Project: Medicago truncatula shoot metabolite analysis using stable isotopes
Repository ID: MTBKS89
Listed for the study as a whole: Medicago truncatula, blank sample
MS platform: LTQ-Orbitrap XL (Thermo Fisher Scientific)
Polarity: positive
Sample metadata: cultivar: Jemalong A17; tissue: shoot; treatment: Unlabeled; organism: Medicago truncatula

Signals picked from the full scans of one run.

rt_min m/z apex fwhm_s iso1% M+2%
27.97 547.146 1.7e5 10 25 -
28.00 957.471 5.9e5 10 49 15
28.00 503.338 4.0e5 15 34 5
28.00 825.428 3.7e5 10 42 9
28.00 679.370 3.6e5 15 36 -
28.00 457.332 3.4e5 15 34 -
28.00 126.175 2.8e5 13 - -
28.00 584.747 1.7e5 13 67 -
28.00 564.234 1.7e5 15 58 -
28.00 1127.460 1.5e5 15 62 24
28.00 724.428 1.4e5 15 - -
28.00 811.413 1.0e5 10 46 -
28.07 886.481 6.1e5 9 48 13
28.07 517.135 2.2e5 11 29 -
28.07 830.491 1.6e5 11 43 -
28.07 799.173 1.6e5 13 42 -
28.07 863.405 1.5e5 9 53 -
28.07 858.523 1.3e5 11 55 -
28.15 1075.534 2.0e5 11 60 18
28.15 1097.516 1.9e5 11 55 -
28.15 708.288 1.5e5 11 36 -
28.15 464.250 1.2e5 11 - -
28.15 619.277 1.1e5 15 40 -
28.15 314.139 1.0e5 11 - -
28.19 1089.550 5.4e5 9 61 19
28.19 1134.607 3.2e5 9 60 -
28.19 538.193 2.2e5 9 - -
28.19 379.161 2.2e5 9 - -
28.19 1119.561 1.7e5 9 - -
28.19 566.224 1.5e5 9 - -
28.19 436.219 1.1e5 11 - -
28.19 507.176 1.0e5 9 - -
28.26 108.278 5.4e5 8 - -
28.26 611.305 4.1e5 13 32 6
28.26 231.153 1.1e5 53 - -
28.29 111.392 4.0e5 15 - -
28.29 811.412 3.0e5 10 48 13
28.29 856.470 2.3e5 10 48 11
28.29 111.504 2.1e5 12 - -
28.29 553.302 1.7e5 15 31 -
28.29 305.248 1.3e5 13 28 -
28.29 616.370 1.3e5 10 34 -
28.29 828.439 1.3e5 10 39 -
28.29 1481.263 1.1e5 6 - -
28.29 870.486 1.1e5 10 46 -
28.32 724.428 5.3e5 10 36 9
28.32 661.359 3.4e5 10 40 7
28.32 696.397 3.2e5 10 34 -
28.32 498.213 3.1e5 13 48 -
28.32 383.150 2.9e5 8 23 -
28.32 108.389 2.9e5 13 - -
28.32 615.354 2.6e5 10 47 -
28.32 1041.423 2.6e5 15 55 16
28.32 1452.730 2.4e5 10 160 -
28.32 323.128 2.0e5 8 20 -
28.32 633.364 2.0e5 10 - -
28.32 649.396 1.9e5 13 41 -
28.32 518.726 1.7e5 13 60 -
28.32 781.438 1.2e5 15 48 -
28.32 976.444 1.2e5 10 150 -
28.32 1466.745 1.2e5 8 177 -
28.32 485.327 1.1e5 10 - -
28.36 666.240 6.2e5 11 31 6
28.36 694.272 2.9e5 11 37 -
28.36 500.271 2.6e5 11 - -
28.36 528.302 2.1e5 15 24 -
28.36 509.369 1.5e5 11 32 -
28.36 631.277 1.2e5 11 - -
28.36 665.391 1.2e5 13 37 -
28.39 677.283 2.2e5 11 33 -
28.39 526.287 1.3e5 11 21 -
28.39 498.255 1.1e5 11 18 -
28.43 1018.560 6.8e5 9 58 19
28.43 988.549 4.9e5 11 55 15
28.43 582.219 3.6e5 9 30 -
28.43 570.313 3.6e5 9 - -
28.43 943.492 3.5e5 9 45 -
28.43 995.484 1.9e5 11 63 -
28.43 610.250 1.8e5 9 26 -
28.43 965.473 1.5e5 9 50 -
28.43 649.288 1.4e5 11 39 -
28.43 108.167 1.4e5 9 - -
28.43 547.237 1.1e5 11 - -
28.43 663.267 1.1e5 16 42 -
28.47 1106.540 5.1e5 9 59 22
28.47 1134.571 3.5e5 9 56 22
28.51 1090.545 2.4e5 12 60 -
28.51 512.204 2.1e5 14 - -
28.51 1118.576 1.7e5 12 51 -
28.59 1007.448 3.3e5 12 51 -
28.59 528.266 2.9e5 9 23 -
28.59 556.297 1.5e5 9 - -
28.59 111.388 1.3e5 9 - -
28.59 1263.603 1.2e5 12 63 24
28.62 1004.581 3.4e5 12 58 19
28.62 981.505 1.3e5 12 59 -
28.62 974.533 1.3e5 14 50 -
28.62 957.507 1.1e5 12 56 -
28.62 896.450 1.0e5 9 - -
28.62 1002.565 9.8e4 12 - -
28.66 1016.544 4.9e5 11 56 -
28.66 971.487 3.2e5 11 - -
28.66 530.318 2.1e5 9 23 -
28.66 993.469 1.2e5 11 55 -
28.66 558.349 1.2e5 9 - -
28.70 841.333 3.9e5 9 38 -
28.70 708.345 3.4e5 9 35 -
28.70 566.282 3.2e5 11 28 -
28.70 819.351 2.4e5 9 - -
28.70 736.376 2.0e5 9 39 -
28.70 594.313 1.6e5 11 27 -
28.70 429.153 1.2e5 9 - -
28.74 916.492 1.2e5 13 42 -
28.74 649.288 1.0e5 13 34 -
28.81 500.271 5.8e5 10 21 -
28.81 944.451 5.3e5 10 49 15
28.81 372.166 4.1e5 10 16 -
28.81 528.303 3.6e5 10 24 -
28.81 972.482 3.0e5 9 - -
28.81 400.197 2.5e5 10 21 -
28.81 752.408 2.0e5 9 35 -
28.81 780.439 1.3e5 9 - -
28.81 505.227 1.2e5 10 19 -
28.81 355.140 1.2e5 10 - -
28.81 546.219 1.0e5 12 29 -
28.81 747.360 1.0e5 9 - -
28.81 949.406 1.0e5 9 - -
28.85 1090.545 2.5e5 8 62 -
28.85 1118.577 1.6e5 8 61 -
28.85 337.129 1.5e5 10 - -
28.88 557.164 1.7e5 9 - -
28.88 580.261 1.7e5 7 - -
28.88 327.160 1.2e5 10 - -
28.88 608.293 9.9e4 9 - -
28.91 973.503 6.6e5 9 50 17
28.91 580.240 4.5e5 10 32 5
28.91 679.299 1.8e5 10 35 -
28.91 456.209 1.6e5 8 17 -
28.91 665.320 1.4e5 8 42 -
28.91 314.139 1.1e5 10 - -
28.91 724.357 1.0e5 8 - -
28.93 629.262 2.7e5 11 34 -
28.93 976.405 2.4e5 7 42 -
28.93 683.270 2.4e5 9 38 -
28.93 706.346 2.3e5 9 39 -
28.93 677.283 1.5e5 12 37 -
28.93 1018.561 1.4e5 9 61 21
28.93 1107.466 1.0e5 7 58 -
28.95 463.150 5.3e5 17 23 -
28.95 195.546 1.9e5 13 14 -
28.98 425.203 5.4e5 8 25 -
28.98 231.050 5.1e5 10 8 -
28.98 656.274 4.9e5 7 62 -
28.98 247.045 4.2e5 10 8 -
28.98 317.124 4.1e5 10 13 -
28.98 836.378 4.0e5 8 38 -
28.98 333.119 3.9e5 8 14 -
28.98 871.381 3.7e5 8 37 -
28.98 201.040 3.4e5 8 - -
28.98 177.149 3.4e5 8 12 -
28.98 463.159 2.9e5 10 15 -
28.98 127.039 2.7e5 10 - -
28.98 335.134 2.5e5 10 13 -
28.98 673.257 2.4e5 7 29 -
28.98 305.124 2.0e5 10 - -
28.98 299.113 2.0e5 8 14 -
28.98 110.557 1.9e5 10 - -
28.98 353.145 1.7e5 8 17 -
28.98 1080.470 1.6e5 7 94 -
28.98 864.409 1.5e5 8 - -
28.98 143.034 1.4e5 7 - -
28.98 293.087 1.4e5 9 - -
28.98 203.057 1.4e5 13 - -
28.98 275.077 1.4e5 8 - -
28.98 500.235 1.2e5 10 - -
28.98 497.115 1.2e5 7 - -
28.98 105.018 1.1e5 10 - -
28.98 484.240 1.0e5 12 - -
28.98 1290.621 9.7e4 7 42 -
28.98 117.565 9.7e4 8 - -
29.00 887.345 5.3e5 10 39 10
29.00 693.278 5.2e5 9 35 8
29.00 444.176 4.9e5 10 44 -
29.00 893.362 4.2e5 10 41 11
29.00 868.372 2.9e5 7 86 -
29.00 232.078 2.8e5 13 15 -
29.00 1089.587 1.2e5 10 69 22
29.00 354.140 1.0e5 8 - -
29.00 498.292 9.9e4 12 - -
29.02 533.130 1.3e5 9 29 -
29.05 957.508 1.4e5 9 57 -
29.07 827.444 6.2e5 8 45 14
29.07 469.167 2.0e5 19 24 -
29.07 946.503 1.7e5 9 48 -
29.07 944.451 1.2e5 8 56 -
29.10 394.208 2.3e5 11 19 -
29.10 538.183 1.2e5 7 - -
29.13 1134.571 1.2e5 10 59 -
29.17 167.013 3.6e5 160 - -
29.17 1059.503 3.0e5 10 53 20
29.17 552.266 2.0e5 8 23 -
29.21 633.293 2.2e5 10 39 -
29.24 491.211 4.3e5 8 21 -
29.24 1002.493 1.2e5 8 58 -
29.28 285.076 2.9e5 10 15 -
29.31 866.425 3.6e5 6 38 -
29.31 177.149 2.9e5 10 - -
29.31 425.203 2.7e5 10 14 -
29.31 1089.550 2.2e5 13 51 22
29.31 509.155 1.9e5 10 24 -
29.31 351.129 1.7e5 10 - -
29.31 871.380 1.4e5 8 - -
29.31 959.523 1.2e5 22 44 -
29.31 369.140 1.1e5 10 - -
29.34 595.370 3.6e5 11 28 -
29.34 616.319 2.5e5 11 26 -
29.34 640.428 1.3e5 13 29 -
29.38 838.408 2.2e5 9 41 -
29.38 958.503 2.2e5 11 - -
29.38 1162.603 1.4e5 9 53 27
29.42 946.502 5.7e5 9 53 17
29.42 929.476 2.2e5 9 47 -
29.42 974.534 1.8e5 9 46 -
29.50 606.349 2.4e5 10 30 -
29.50 957.507 1.7e5 10 - -
29.50 944.523 1.7e5 10 58 -
29.50 750.378 1.5e5 19 26 -
29.50 634.381 1.4e5 10 37 -
29.50 660.308 1.2e5 10 27 -
29.54 709.309 4.4e5 11 40 8
29.54 290.197 1.8e5 26 - -
29.58 357.155 5.2e5 9 18 -
29.58 379.137 3.3e5 9 - -
29.58 587.307 3.1e5 11 31 -
29.58 632.365 1.9e5 9 32 -
29.58 754.367 1.9e5 11 48 -
29.58 235.133 1.3e5 9 - -
29.58 306.243 1.3e5 9 - -
29.58 604.334 1.2e5 21 35 -
29.61 530.318 4.2e5 9 26 -
29.61 558.349 1.4e5 9 - -
29.61 602.303 1.4e5 16 24 -
29.61 536.177 1.2e5 9 - -
29.65 470.260 3.1e5 11 23 -
29.65 447.184 2.8e5 11 19 -
29.65 766.402 1.8e5 16 41 -
29.65 986.497 1.5e5 9 49 -
29.65 1045.524 1.3e5 11 45 -
29.65 510.225 1.1e5 11 - -
29.65 519.242 1.1e5 12 - -
29.65 1059.503 9.9e4 12 53 -
29.65 425.202 9.6e4 11 - -
29.69 604.319 3.6e5 9 21 -
29.69 593.354 2.6e5 14 30 -
29.69 749.376 2.4e5 9 - -
29.69 542.318 2.3e5 14 28 -
29.69 587.322 2.2e5 12 36 -
29.69 587.292 2.0e5 9 26 -
29.69 632.350 2.0e5 9 28 -
29.69 569.312 1.3e5 9 - -
29.69 713.355 1.2e5 9 - -
29.69 609.274 1.0e5 9 - -
29.73 1075.534 2.8e5 12 55 19
29.77 549.125 2.4e5 10 25 -
29.77 838.408 1.2e5 10 38 -
29.81 663.267 5.3e5 12 35 -
29.81 741.330 1.2e5 9 - -
29.85 1090.581 1.8e5 12 56 -
29.85 1231.613 1.4e5 12 73 -
29.85 566.310 1.2e5 17 30 -
29.85 556.297 9.8e4 22 25 21
29.89 483.245 3.8e5 12 - -
29.89 500.271 3.3e5 12 25 13
29.89 528.302 3.2e5 12 26 -
29.89 648.256 2.6e5 12 34 -
29.89 693.314 1.7e5 14 34 -
29.89 505.227 1.4e5 12 25 -
29.89 661.288 1.1e5 19 - -
29.93 842.455 5.1e5 10 47 11
29.93 825.428 2.9e5 10 43 -
29.93 870.486 1.3e5 10 45 -
29.97 957.507 5.8e5 12 52 15
29.97 582.219 3.2e5 10 31 -
29.97 589.323 2.9e5 12 37 -
29.97 794.455 2.0e5 10 37 28
29.97 634.381 1.8e5 12 36 -
29.97 595.370 1.2e5 17 - -
29.97 606.350 1.2e5 17 32 -
29.97 565.193 1.2e5 12 - -
29.97 610.251 1.0e5 10 - -
29.97 611.305 1.0e5 15 31 -
30.01 484.240 4.4e5 10 19 -
30.01 512.271 2.1e5 12 - -
30.01 471.177 1.2e5 10 31 -
30.01 571.312 1.2e5 12 36 -
30.05 522.188 2.6e5 17 29 -
30.05 838.481 1.4e5 12 - -
30.05 346.223 1.3e5 82 17 -
30.09 971.486 3.9e5 10 45 13
30.09 593.354 3.7e5 15 31 -
30.09 638.412 1.0e5 17 31 -
30.09 610.381 9.8e4 35 36 -
30.13 692.386 1.8e5 12 34 -
30.13 599.272 1.5e5 17 36 -
30.21 528.303 3.2e5 10 20 -
30.21 500.271 3.1e5 12 18 -
30.21 483.245 2.5e5 12 24 -
30.21 691.299 1.8e5 14 38 -
30.21 505.227 1.3e5 10 - -
30.21 608.365 9.7e4 16 23 -
30.25 605.262 2.3e5 12 33 -
30.25 647.273 1.4e5 19 32 -
30.25 708.381 1.3e5 12 34 -
30.29 674.324 5.9e5 11 29 -
30.29 1062.550 3.9e5 9 52 18
30.29 702.356 1.3e5 11 - -
30.29 1121.516 1.1e5 16 65 -
30.33 752.408 2.1e5 9 34 -
30.33 574.181 1.7e5 9 27 -
30.33 1144.592 1.6e5 11 59 19
30.33 1087.535 1.0e5 11 57 -
30.33 122.171 1.0e5 11 - -
30.36 1004.581 4.9e5 11 52 21
30.36 981.505 4.3e5 11 55 18
30.36 106.614 3.3e5 11 - -
30.36 519.752 2.7e5 11 61 -
30.36 106.725 1.8e5 11 - -
30.36 499.239 1.3e5 9 43 -
30.40 678.267 6.7e5 13 39 8
30.40 824.465 5.9e5 13 47 10
30.40 796.434 2.1e5 11 36 7
30.44 723.325 4.3e5 11 41 9
30.44 425.179 1.9e5 11 - -
30.44 700.249 1.5e5 11 34 -
30.44 706.329 1.4e5 9 39 -
30.44 315.087 1.3e5 9 19 -
30.44 929.476 1.1e5 11 50 -
30.44 616.319 1.1e5 11 - -
30.47 401.179 3.9e5 11 18 -
30.47 229.589 2.7e5 11 22 -
30.47 1085.555 2.6e5 14 56 17
30.47 424.255 2.2e5 11 19 -
30.47 448.255 2.2e5 11 24 -
30.47 946.393 2.1e5 14 51 -
30.47 774.413 2.0e5 9 - -
30.47 417.144 1.6e5 11 - -
30.47 868.492 1.3e5 18 45 -
30.47 209.076 1.2e5 11 - -
30.51 588.339 1.0e5 18 34 -
30.55 456.245 4.9e5 9 22 -
30.55 693.314 2.6e5 12 42 11
30.55 758.382 1.5e5 11 37 -
30.55 484.276 1.0e5 11 - -
30.59 648.256 4.4e5 12 34 -
30.59 838.445 3.5e5 16 41 10
30.59 674.324 1.9e5 12 - -
30.59 854.440 1.2e5 16 45 -
30.67 926.497 5.5e5 16 47 13
30.67 898.466 9.9e4 16 41 -
30.71 575.251 3.6e5 9 30 -
30.71 616.319 1.1e5 9 - -
30.74 434.203 3.9e5 11 24 -
30.74 191.143 3.5e5 11 15 -
30.74 211.170 3.1e5 11 14 -
30.74 209.154 2.7e5 14 14 -
30.74 193.159 2.1e5 11 - -
30.74 970.524 2.0e5 16 49 12
30.74 133.101 1.8e5 11 - -
30.74 439.158 1.5e5 9 - -
30.74 528.230 1.4e5 11 21 -
30.74 462.234 1.2e5 9 - -
30.74 736.413 1.0e5 21 47 -
30.78 498.256 1.3e5 11 - -
30.82 425.179 1.5e5 11 - -
30.82 780.439 1.2e5 16 36 -
30.86 448.255 1.3e5 11 24 -
30.86 635.417 1.1e5 11 29 -
30.90 957.507 2.3e5 12 51 12
30.90 184.003 1.0e5 158 - -
31.01 739.314 1.0e5 9 - -
31.05 723.325 3.7e5 12 40 8
31.05 396.223 2.2e5 12 24 -
31.09 930.507 4.1e5 9 54 14
31.13 591.339 1.3e5 14 29 -
31.17 652.288 1.1e5 12 34 -
31.21 693.315 3.0e5 10 38 -
31.25 561.125 4.2e5 12 31 -
31.25 676.282 3.7e5 12 33 -
31.25 334.223 1.5e5 41 19 -
31.33 284.150 1.6e5 11 - -
31.37 209.154 1.8e5 13 14 -
31.37 191.143 1.4e5 13 15 -
31.40 813.465 3.3e5 13 48 13
31.40 363.166 2.8e5 10 - -
31.40 491.181 2.6e5 10 22 -
31.40 922.487 1.9e5 8 49 -
31.40 345.155 1.8e5 10 - -
31.40 217.073 1.5e5 10 - -
31.40 327.144 1.5e5 10 - -
31.40 210.047 1.1e5 10 - -
